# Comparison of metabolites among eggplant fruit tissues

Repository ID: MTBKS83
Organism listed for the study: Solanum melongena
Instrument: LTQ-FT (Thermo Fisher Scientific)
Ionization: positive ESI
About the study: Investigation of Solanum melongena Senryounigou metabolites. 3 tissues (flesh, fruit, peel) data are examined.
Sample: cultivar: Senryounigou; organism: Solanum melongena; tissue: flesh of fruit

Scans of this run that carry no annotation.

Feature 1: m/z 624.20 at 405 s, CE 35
607.21/100 413.23/46 298.97/34 456.71/28 440.99/23 309.10/19 474.96/16 281.06/15 588.67/13 405.03/12 395.39/10 431.13/10 308.38/9 473.93/5 411.28/5 608.28/5 381.42/4 463.30/4 593.51/4 404.33/3 590.06/3 282.18/3

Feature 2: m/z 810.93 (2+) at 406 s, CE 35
680.13/100 737.09/86 736.37/85 1164.59/31 788.12/18 722.50/17 665.97/16 1221.62/15 1065.59/13 723.19/13 793.17/13 666.81/11 1165.60/11 727.86/10 681.29/10 1222.78/10 1066.72/7 995.64/5 538.43/5 994.49/5 1223.71/4 1166.75/4

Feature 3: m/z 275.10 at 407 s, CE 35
138.08/100 152.07/39 231.15/10 94.14/7 139.16/7 153.21/3 187.15/3 232.26/1 199.14/1

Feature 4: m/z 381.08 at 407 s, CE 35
312.05/100 313.07/16 314.11/11 311.16/9 201.13/1 219.04/1

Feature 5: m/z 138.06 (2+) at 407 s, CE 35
120.15/100 94.00/90 95.01/67 92.07/63 118.89/62 138.09/52 111.10/13

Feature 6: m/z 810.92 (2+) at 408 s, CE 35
736.65/100 680.14/66 1164.54/19 722.70/18 737.54/16 666.19/15 788.58/12 681.07/12 1165.61/12 787.94/9 1065.51/8 1221.58/8 793.10/7 723.53/4 1066.49/4 1222.62/4 727.54/3 995.55/3 1166.60/3 728.28/3 667.27/3 994.45/3

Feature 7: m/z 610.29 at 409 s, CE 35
448.29/100 397.21/94 577.33/25 398.30/24 449.34/21 195.20/14 365.24/13 368.17/12 436.34/10 236.18/9 578.40/9 366.28/4 450.31/4 434.20/4 174.14/3 437.23/3 591.31/3 579.36/3 395.37/3 592.38/2 224.12/2 196.13/2

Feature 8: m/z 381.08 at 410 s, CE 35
311.97/100 313.04/14 314.04/9

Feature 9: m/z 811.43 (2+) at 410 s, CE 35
736.66/100 680.14/61 1164.61/20 788.18/19 737.57/18 722.62/15 666.05/13 1165.59/12 681.00/10 1221.57/8 793.26/8 1065.50/6 667.08/5 727.58/4 994.64/4 1222.64/4 728.58/4 794.06/3 789.00/3 1066.50/3 723.64/3 456.32/3

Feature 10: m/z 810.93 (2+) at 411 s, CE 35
736.62/100 680.15/63 737.54/26 1164.64/21 788.10/16 665.91/15 722.37/14 1165.69/12 723.12/10 681.07/10 666.57/9 1221.58/8 793.23/8 1065.52/7 727.73/6 1066.58/6 994.58/5 794.09/5 1166.73/5 308.33/4 671.43/4 657.19/3

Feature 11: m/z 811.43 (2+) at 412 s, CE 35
737.09/100 680.10/95 736.39/91 1164.58/26 788.08/24 1165.53/20 722.61/20 666.11/20 681.10/17 1065.53/14 738.09/13 1221.61/13 793.66/13 1066.57/9 789.02/9 1222.59/9 667.17/9 994.54/6 793.00/5 727.70/5 1223.71/5 995.72/4

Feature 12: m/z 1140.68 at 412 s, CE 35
1081.64/100 1082.66/56 1121.64/34 1122.61/25 1083.69/23 1123.62/10 1084.77/7 1010.59/5 1053.65/4 1111.76/4 1054.65/4 914.56/2 915.63/1 1077.73/1 1055.55/1 1124.66/1 1037.67/1

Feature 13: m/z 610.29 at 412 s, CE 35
397.23/100 448.25/97 398.25/24 449.30/23 577.31/22 436.22/14 365.27/14 195.08/13 368.30/12 578.45/10 236.25/9 399.22/5 366.30/4 395.33/4 434.27/3 437.34/3 224.25/3 369.25/3 450.40/3 348.33/2 174.24/2 404.34/2

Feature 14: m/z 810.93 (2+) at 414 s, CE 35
736.69/100 680.10/65 737.56/20 1164.61/20 788.12/14 722.74/13 666.55/12 1165.57/12 665.81/9 681.04/7 793.11/7 1065.48/7 1221.66/7 1222.69/6 728.09/6 994.43/4 788.90/4 1066.53/4 1166.51/4 727.34/3 308.29/3 1067.50/2

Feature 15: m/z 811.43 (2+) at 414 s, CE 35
736.68/100 680.61/37 679.78/34 737.60/22 1164.62/18 666.06/18 788.61/16 722.53/13 787.87/11 1221.64/10 1165.60/10 793.74/8 1065.46/8 994.45/7 1222.67/7 1066.63/6 666.94/5 792.90/4 681.51/3 789.72/3 1166.73/3 727.73/3

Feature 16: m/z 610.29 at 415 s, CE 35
448.28/100 397.31/95 577.39/28 398.28/27 449.34/26 195.08/16 365.23/12 436.28/12 368.18/11 236.17/8 578.36/7 366.26/5 592.29/4 396.42/4 593.39/3 369.30/3 174.27/3 591.37/3 399.24/3 434.22/3 192.21/3 437.24/3

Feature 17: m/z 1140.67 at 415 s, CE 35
1081.61/100 1082.65/46 1083.69/27 1121.71/25 1122.78/21 1084.69/12 1123.71/7 1124.77/5 1053.86/5 1054.80/3 897.85/2 1112.72/2 1042.20/2 869.62/2 1055.48/2 928.63/1 1011.69/1 881.20/1 914.73/1 1010.69/1 1038.52/1

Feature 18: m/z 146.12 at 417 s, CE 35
87.00/100 60.01/20 88.05/4

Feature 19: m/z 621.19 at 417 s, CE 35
322.88/100 298.97/78 454.98/44 602.83/36 488.54/21 587.84/21 281.09/20 554.94/19 255.24/19 485.13/18 586.78/17 412.73/15 487.03/15 286.89/13 585.06/13 454.36/13 272.95/12 576.37/11 489.23/11 427.43/10 430.69/10 411.25/10

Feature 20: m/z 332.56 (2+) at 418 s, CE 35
123.09/100 542.02/87 524.07/47 314.21/28 543.00/14 525.10/9 124.11/7 232.17/7 315.25/6 136.06/6 544.15/3 428.14/3 526.18/2 152.20/2 313.18/2 170.18/2 245.28/1 316.27/1

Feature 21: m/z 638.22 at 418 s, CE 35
322.91/100 299.04/92 470.66/48 488.93/46 430.85/37 281.02/36 454.53/35 620.68/32 602.89/32 255.14/27 488.19/14 453.12/11 272.83/10 356.76/9 563.73/9 211.11/8 469.45/8 436.74/7 412.79/6 553.93/6 555.69/6 419.05/5

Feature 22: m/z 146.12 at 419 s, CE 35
87.03/100 60.04/21 88.10/5 127.08/2 130.14/2

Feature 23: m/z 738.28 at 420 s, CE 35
322.83/100 255.07/99 572.28/57 299.10/44 281.00/36 305.01/21 470.34/16 573.24/15 268.89/15 272.55/15 232.26/15 452.84/13 282.19/13 273.16/13 632.42/13 643.22/12 233.21/12 265.18/11 338.79/11 545.21/10 605.32/10 298.38/9

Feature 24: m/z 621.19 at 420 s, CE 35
569.07/100 255.11/74 427.29/69 454.88/65 603.35/58 323.06/56 589.12/44 298.93/43 411.53/41 585.45/37 558.84/35 339.43/30 396.85/28 601.49/27 610.64/26 324.83/25 311.37/25 591.36/24 469.50/20 572.13/19 470.73/18 270.95/17

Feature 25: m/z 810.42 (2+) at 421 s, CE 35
736.44/100 680.05/99 737.12/79 788.04/29 1164.60/27 681.03/25 1165.60/25 722.59/21 666.53/18 1221.64/16 727.88/14 665.87/14 1065.45/12 793.28/10 1222.64/9 1066.56/9 789.19/8 994.51/7 1166.73/7 794.19/6 728.92/6 737.87/5

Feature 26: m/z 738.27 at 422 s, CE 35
255.08/100 299.12/82 572.27/42 323.01/36 436.91/22 649.18/21 722.66/16 557.10/14 648.22/13 282.09/13 420.94/13 281.27/13 510.10/10 263.01/9 382.14/9 611.45/9 350.08/8 470.40/8 475.96/8 440.15/8 233.02/7 324.15/7

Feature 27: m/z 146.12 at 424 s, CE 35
87.01/100 60.09/19 130.12/8 126.99/5 88.08/4 99.00/1

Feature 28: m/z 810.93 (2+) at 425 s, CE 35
737.11/100 736.36/86 679.78/66 680.52/53 1164.65/42 722.74/34 788.12/25 1165.70/19 1065.55/19 666.64/18 665.85/17 1221.71/17 727.70/11 793.55/10 738.04/9 1066.62/9 1222.69/9 789.14/8 681.48/6 1166.64/5 723.58/5 671.11/5

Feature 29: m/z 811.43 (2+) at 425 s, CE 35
736.67/100 680.08/59 737.59/20 1164.64/20 788.66/18 680.99/16 722.65/15 666.13/15 1165.60/11 787.84/9 1065.49/9 1221.61/9 1222.54/7 1066.53/6 793.66/5 794.56/5 994.45/4 667.02/4 308.36/3 1166.62/3 995.51/3 727.62/3

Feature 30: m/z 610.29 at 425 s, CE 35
448.27/100 397.28/91 577.33/24 398.28/23 449.30/22 195.07/16 436.28/16 365.23/12 368.24/10 396.61/8 236.22/8 578.33/7 366.35/4 437.30/3 592.25/3 450.40/3 434.21/3 369.40/3 381.36/2 399.41/2 579.45/2 224.14/2

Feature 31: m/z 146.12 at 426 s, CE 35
87.02/100 60.13/20 130.09/14 127.04/10 88.01/4 99.02/3 128.11/2

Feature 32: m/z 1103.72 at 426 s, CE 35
665.31/100 666.36/35 1043.42/34 1083.60/24 647.38/20 1084.60/18 1044.49/15 892.43/14 607.39/9 485.45/9 648.46/8 486.45/8 745.48/6 536.56/5 1045.52/5 891.58/5 893.41/5 514.22/4 339.08/4 391.21/4 633.38/4 632.38/4

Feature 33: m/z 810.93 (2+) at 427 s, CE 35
736.64/100 680.08/55 788.16/18 737.61/17 1164.47/15 1165.55/13 681.02/13 666.64/12 723.05/11 722.35/10 1221.65/9 665.86/8 793.22/8 1065.53/6 788.99/6 1066.57/5 728.31/4 794.03/4 994.59/4 1222.67/4 727.50/3 439.33/3

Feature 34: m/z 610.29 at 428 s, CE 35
397.28/100 448.27/88 398.27/27 577.28/27 449.28/23 365.32/14 195.05/12 396.63/11 436.20/11 368.25/10 578.29/8 236.21/7 366.40/5 404.33/4 434.17/3 450.38/3 399.33/3 174.18/3 369.27/2 437.38/2 593.42/2 395.28/2

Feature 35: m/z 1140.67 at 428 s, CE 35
1081.56/100 1082.60/56 1121.66/38 1122.66/27 1083.71/24 1053.70/5 1084.68/5 1123.62/4 1010.50/4 1011.60/3 1111.62/3 1012.69/2 1078.76/2 880.70/1

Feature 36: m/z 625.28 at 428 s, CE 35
607.29/100 413.34/60 608.25/50 593.41/20 395.34/17 414.35/15 411.28/8 396.41/6 381.37/5 382.15/4 195.07/4 354.40/3 448.32/3 435.90/3 457.77/3 284.53/3 609.39/3 594.27/3 450.26/2 575.56/2 238.48/2 324.32/2

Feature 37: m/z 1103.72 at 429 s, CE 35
665.27/100 1043.50/33 666.39/32 892.39/20 647.36/19 1044.57/19 1083.69/18 485.64/14 1084.69/11 648.40/9 893.39/8 607.25/8 486.56/7 667.33/6 970.67/5 745.38/5 1045.52/5 1085.69/5 339.06/5 536.35/4 608.32/4 357.13/3

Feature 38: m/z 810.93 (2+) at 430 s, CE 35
680.11/100 736.46/97 737.12/74 722.62/33 1164.58/32 666.11/28 788.08/24 1165.57/23 681.07/18 1065.52/16 1221.56/14 793.20/14 789.06/12 727.76/10 1166.71/9 1066.52/9 723.67/8 1222.58/7 994.51/7 738.12/7 793.95/6 538.45/5

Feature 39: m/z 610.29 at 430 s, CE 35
397.20/100 448.28/86 449.30/24 577.29/24 398.25/23 195.12/16 365.29/14 436.15/12 236.12/7 368.19/7 578.26/6 450.43/4 366.33/4 579.32/4 592.37/3 399.32/3 369.30/3 395.48/3 224.20/3 434.28/2 174.27/2 380.31/2

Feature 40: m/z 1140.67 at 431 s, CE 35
1081.58/100 1082.62/55 1121.72/38 1083.66/21 1122.68/20 1123.72/7 1084.72/5 1010.47/4 1011.55/3 1053.52/3 1054.67/2 1111.75/2 1124.33/2 1037.74/2 1124.93/1 1077.68/1 880.50/1 914.59/1 1112.63/1 915.64/1

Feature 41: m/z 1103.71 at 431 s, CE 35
665.34/100 666.29/33 1043.45/30 647.39/25 1044.57/24 1083.47/17 1084.48/15 892.35/14 486.38/13 607.32/11 485.43/10 667.33/9 339.33/6 893.60/5 745.53/5 648.41/4 834.38/4 504.37/4 632.67/4 833.53/4 356.92/4 514.34/3

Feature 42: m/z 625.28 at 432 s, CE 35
607.31/100 413.35/47 608.37/33 395.34/16 593.35/14 414.40/11 381.30/8 396.44/7 411.23/7 594.47/4 412.10/3 195.14/3 190.02/2 276.10/2 243.06/2 563.27/2 382.40/2 354.46/2 383.39/2 416.79/2 321.13/1 437.04/1

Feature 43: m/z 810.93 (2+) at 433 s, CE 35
736.63/100 680.06/63 788.21/20 1164.60/20 737.61/19 722.64/15 665.85/13 1221.63/11 1165.56/10 1065.55/10 681.16/10 666.65/9 1222.67/5 793.34/5 994.46/4 794.19/4 1166.69/4 728.45/4 308.27/3 1066.57/3 723.64/3 727.79/3

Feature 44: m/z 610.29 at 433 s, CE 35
448.28/100 397.25/91 449.32/24 577.29/23 398.31/23 195.15/17 436.25/14 365.26/12 368.16/10 578.32/9 236.20/7 366.29/6 592.34/5 174.22/4 450.38/4 434.28/3 399.44/3 336.31/3 437.38/2 348.25/2 404.37/2 591.24/2

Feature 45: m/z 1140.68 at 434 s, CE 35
1081.62/100 1082.65/50 1121.68/37 1083.67/21 1122.68/20 1123.61/6 1010.76/6 1084.63/6 1011.49/4 1055.89/4 1124.55/4 1053.59/4 1054.69/3 1111.63/2 1078.92/1 1112.83/1 915.72/1 1037.81/1 1096.71/1

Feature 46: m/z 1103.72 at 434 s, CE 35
665.30/100 666.31/40 1043.49/28 1083.62/25 1044.51/18 647.32/16 1084.64/13 485.41/12 667.46/11 486.43/9 892.47/9 893.50/8 607.29/7 1045.40/7 859.55/7 504.32/6 339.30/6 648.35/6 834.52/5 632.40/5 598.44/4 391.30/4

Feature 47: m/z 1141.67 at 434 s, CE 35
1081.65/100 1082.65/60 1121.70/40 1122.73/30 1083.58/27 1084.69/10 1123.72/7 1010.66/5 1053.40/4 1011.61/3 914.50/3 1124.64/3 1111.68/2 1085.88/2 1112.73/2 1054.79/2 928.25/1

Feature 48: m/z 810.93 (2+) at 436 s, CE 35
736.63/100 680.10/64 1164.61/19 737.55/18 666.09/17 722.66/16 1165.60/13 788.12/12 681.16/12 793.70/9 1065.57/7 1221.70/7 727.77/6 723.53/6 1066.57/6 667.09/5 792.79/5 1166.56/5 308.33/4 994.52/4 421.37/3 1222.68/3

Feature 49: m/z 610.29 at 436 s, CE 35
397.28/100 448.25/95 398.30/26 449.24/24 577.39/20 195.08/14 368.30/11 436.19/11 365.18/10 578.38/10 236.18/8 366.39/5 174.28/4 592.34/4 434.16/4 224.13/3 437.21/3 348.31/3 450.27/3 399.34/2 192.16/2 380.39/2

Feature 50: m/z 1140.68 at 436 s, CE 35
1081.62/100 1082.66/63 1121.64/38 1122.64/25 1083.70/24 1123.67/10 1084.67/7 1010.62/6 1124.69/5 1053.63/3 1111.63/3 1011.51/2 1112.64/2 783.33/2 1054.58/2 1055.66/2 982.67/1 1012.56/1 879.59/1 915.67/1 880.73/1 881.58/1

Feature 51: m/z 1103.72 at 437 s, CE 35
665.30/100 666.37/46 1043.42/39 1083.55/26 1084.57/22 647.28/21 892.50/18 485.30/14 1044.60/13 607.23/10 648.34/9 486.47/8 667.48/8 339.34/6 746.45/6 971.78/6 536.24/6 834.73/5 391.27/5 632.31/5 893.52/5 487.18/4

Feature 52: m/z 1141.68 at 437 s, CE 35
1081.61/100 1082.64/59 1121.66/34 1122.61/23 1083.66/21 1123.61/9 1084.67/9 1010.54/5 1124.51/4 1011.66/3 1111.58/3 1053.63/3 1054.59/2 1112.86/2 879.41/2 1012.65/1 1037.73/1 1113.82/1 915.65/1 1078.84/1

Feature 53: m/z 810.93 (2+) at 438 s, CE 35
737.08/100 736.38/76 679.83/67 680.51/52 722.63/25 666.10/25 1164.61/24 788.21/21 1065.55/14 1165.59/14 727.74/12 1221.55/11 1166.54/10 1222.54/9 789.23/9 793.07/8 1066.45/8 994.47/8 738.14/7 671.27/6 723.41/5 793.82/5

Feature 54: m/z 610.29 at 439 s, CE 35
397.27/100 448.24/96 449.35/26 577.30/25 398.30/24 195.17/15 436.24/14 368.24/12 365.22/9 578.36/9 236.18/7 366.30/6 593.37/4 592.48/4 450.32/4 434.25/4 579.32/3 395.35/3 437.24/3 369.44/3 192.21/2 413.39/2

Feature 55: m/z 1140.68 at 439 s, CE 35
1081.68/100 1082.67/61 1121.65/42 1122.67/28 1083.63/24 1123.80/11 1084.66/10 1053.59/5 1011.55/4 1112.61/4 1010.52/4 1111.78/3 1054.72/3 1124.80/2 1094.71/2 982.53/2 914.57/2 1012.63/2 915.78/1

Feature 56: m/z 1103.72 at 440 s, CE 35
665.34/100 666.37/40 647.45/25 1044.46/21 1043.48/20 1083.64/16 892.53/13 486.33/13 607.30/12 485.37/10 648.42/9 339.12/9 667.33/8 632.31/8 891.85/7 745.36/6 608.30/5 1084.73/5 1045.43/4 859.49/4 514.25/4 391.31/4

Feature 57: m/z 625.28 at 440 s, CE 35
607.33/100 413.27/37 608.48/19 395.31/12 593.35/11 411.22/11 414.35/11 396.47/5 448.31/5 594.45/4 412.63/4 609.39/4 195.17/3 381.31/3 450.26/3 436.25/2 382.43/2 575.23/2 290.31/2 336.56/2 224.41/2 380.62/2

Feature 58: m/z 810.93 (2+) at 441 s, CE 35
736.66/100 680.09/57 1164.58/20 722.73/18 737.57/17 788.18/15 666.14/15 681.02/11 1165.61/10 1221.68/9 793.16/8 1065.47/7 1222.59/6 994.41/5 727.73/5 1066.59/4 789.07/4 1166.68/3 794.17/3 671.27/3 667.01/3 1223.66/2

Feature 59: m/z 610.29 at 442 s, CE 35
448.25/100 397.27/95 577.30/26 449.31/22 398.28/22 195.12/16 365.29/15 436.19/13 578.35/10 396.63/9 368.24/8 236.19/7 366.36/5 592.56/4 174.20/4 399.35/4 450.40/3 437.37/3 395.42/3 348.32/3 591.70/3 224.24/2

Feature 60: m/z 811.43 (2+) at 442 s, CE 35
736.64/100 680.08/58 1164.59/21 788.17/20 737.62/17 722.69/17 1165.54/14 665.88/12 681.01/12 1065.62/12 793.08/9 666.51/9 1221.55/9 728.03/7 1222.64/7 789.13/7 1166.67/6 994.47/5 727.42/5 787.57/4 1066.55/4 780.57/3
